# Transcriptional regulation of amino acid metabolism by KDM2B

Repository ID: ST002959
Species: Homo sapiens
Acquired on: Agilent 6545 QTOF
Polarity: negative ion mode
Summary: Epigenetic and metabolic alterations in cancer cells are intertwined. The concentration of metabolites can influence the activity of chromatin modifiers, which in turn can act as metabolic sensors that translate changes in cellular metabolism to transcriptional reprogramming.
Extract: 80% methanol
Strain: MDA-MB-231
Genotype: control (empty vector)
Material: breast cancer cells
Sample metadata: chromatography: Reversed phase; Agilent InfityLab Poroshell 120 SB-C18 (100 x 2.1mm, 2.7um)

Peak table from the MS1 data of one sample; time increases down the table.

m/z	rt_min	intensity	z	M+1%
233.154	0.09	5.1e4	-	-
165.020	0.15	7.2e4	-	-
193.015	0.15	5.3e4	-	-
163.004	0.24	5.0e4	-	-
207.930	0.26	2.7e5	-	-
106.021	0.48	4.9e4	-	-
151.060	0.54	3.8e4	-	-
151.021	0.65	3.8e4	-	-
163.004	0.67	4.7e4	-	-
188.024	0.67	4.0e4	-	-
116.927	0.69	9.9e4	-	-
189.020	0.71	1.6e5	-	-
219.031	0.77	4.2e4	-	-
135.029	0.78	2.4e5	-	-
192.928	0.81	6.4e4	-	-
167.055	0.83	3.7e4	-	-
162.985	0.84	5.8e4	-	-
117.018	0.90	1.1e5	-	-
178.977	0.93	2.8e5	-	-
206.972	0.93	1.8e5	-	-
409.266	0.93	7.6e4	1	18
174.044	0.93	7.6e4	-	-
342.179	0.93	5.4e4	1	17
222.984	0.93	5.0e4	-	-
352.209	0.94	1.7e5	1	14
644.275	0.94	1.6e5	1	27
626.264	0.94	7.5e4	1	28
164.926	0.97	3.2e5	-	-
138.920	0.97	1.2e5	1	14
166.923	0.97	1.1e5	-	-
197.065	0.97	4.1e4	-	-
164.036	0.98	3.9e4	-	-
259.047	0.98	3.8e4	-	-
168.835	0.99	3.0e5	-	-
278.907	0.99	2.4e5	1	11
376.910	0.99	1.7e5	-	-
120.953	0.99	1.6e5	1	14
418.894	0.99	1.5e5	1	22
146.960	0.99	1.4e5	-	-
378.907	0.99	1.3e5	1	29
154.932	0.99	1.3e5	-	-
234.977	0.99	1.1e5	-	-
304.908	0.99	1.1e5	1	35
186.972	0.99	9.8e4	-	-
392.887	0.99	9.6e4	1	23
318.946	0.99	9.2e4	-	-
322.941	0.99	9.1e4	1	27
377.912	0.99	7.3e4	-	-
152.943	0.99	6.4e4	-	-
210.949	0.99	5.7e4	-	-
254.898	0.99	5.0e4	1	19
500.920	1.00	3.5e5	-	-
516.897	1.00	3.3e5	1	43
102.987	1.00	2.9e5	-	-
302.969	1.00	2.8e5	-	-
204.966	1.00	2.7e5	-	-
244.963	1.00	2.6e5	1	26
501.921	1.00	2.2e5	-	-
472.924	1.00	2.0e5	-	-
502.917	1.00	1.9e5	-	-
312.903	1.00	1.8e5	-	-
198.922	1.00	1.6e5	-	-
314.900	1.00	1.5e5	1	26
276.954	1.00	1.4e5	-	-
249.010	1.00	1.2e5	-	-
474.922	1.00	1.2e5	-	-
332.980	1.00	1.1e5	-	-
473.925	1.00	1.1e5	-	-
503.919	1.00	1.0e5	-	-
136.871	1.00	1.0e5	-	-
200.919	1.00	1.0e5	-	-
390.934	1.00	1.0e5	-	-
156.928	1.00	9.5e4	-	-
532.874	1.00	9.4e4	1	20
266.924	1.00	7.0e4	-	-
252.901	1.00	6.0e4	-	-
475.923	1.00	5.9e4	-	-
602.882	1.00	5.3e4	-	-
328.880	1.00	5.1e4	-	-
370.944	1.00	4.9e4	-	-
292.929	1.00	4.9e4	-	-
348.957	1.00	4.5e4	-	-
616.899	1.00	4.5e4	-	-
504.914	1.00	4.3e4	-	-
430.879	1.00	4.1e4	-	-
416.950	1.00	4.0e4	-	-
176.825	1.00	3.9e4	-	-
356.924	1.01	3.7e5	-	-
163.041	1.01	6.1e4	-	-
614.895	1.02	1.9e5	-	-
606.877	1.02	1.4e5	-	-
728.878	1.02	8.3e4	-	-
446.905	1.04	3.8e5	-	-
748.872	1.04	3.3e5	-	-
744.860	1.04	2.0e5	-	-
101.023	1.04	1.3e5	-	-
510.881	1.05	1.9e5	-	-
444.957	1.05	1.8e5	-	-
374.906	1.05	1.8e5	-	-
442.894	1.05	1.6e5	-	-
